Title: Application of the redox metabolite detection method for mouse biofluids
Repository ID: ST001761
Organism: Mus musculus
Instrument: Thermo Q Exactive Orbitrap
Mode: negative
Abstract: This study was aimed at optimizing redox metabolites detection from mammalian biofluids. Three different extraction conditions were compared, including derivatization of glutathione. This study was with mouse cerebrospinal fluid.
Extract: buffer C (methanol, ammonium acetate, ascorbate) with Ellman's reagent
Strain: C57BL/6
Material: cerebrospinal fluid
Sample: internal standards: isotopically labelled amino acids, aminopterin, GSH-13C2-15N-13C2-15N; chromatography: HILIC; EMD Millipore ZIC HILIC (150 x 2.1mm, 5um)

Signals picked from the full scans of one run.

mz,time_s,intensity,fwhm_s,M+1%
323.982,202,5.4e4,6,-
448.919,203,4.3e5,14,17
95.980,203,2.1e5,124,-
404.929,203,1.3e5,12,-
277.983,203,1.2e5,4,-
563.917,203,9.3e4,4,-
375.940,203,8.6e4,9,-
275.013,203,5.6e4,4,-
293.968,205,7.5e5,22,14
167.994,205,6.4e5,18,-
854.887,205,6.2e5,12,-
151.999,205,5.0e5,16,-
122.995,205,3.6e5,64,-
84.975,205,2.3e5,9,-
490.881,205,1.8e5,3,-
410.020,205,1.7e5,9,-
105.976,205,1.7e5,10,-
85.029,205,1.7e5,27,-
164.018,205,1.6e5,12,-
155.987,205,1.5e5,12,-
185.112,205,1.1e5,6,-
113.036,205,1.0e5,7,-
552.935,205,8.5e4,7,-
340.203,205,7.8e4,6,-
426.703,205,7.3e4,6,-
370.930,205,6.4e4,4,-
341.957,206,3.8e4,13,-
184.969,206,5.5e5,9,-
212.965,206,4.3e5,21,-
139.989,206,3.9e5,6,-
108.975,206,3.9e5,18,-
105.022,206,3.6e5,12,-
430.940,206,3.2e5,7,-
83.991,206,2.4e5,13,-
183.066,206,2.3e5,10,-
80.965,206,1.6e5,91,-
180.997,206,1.5e5,7,-
137.036,206,1.4e5,13,-
126.986,206,1.4e5,12,-
239.060,206,1.2e5,7,-
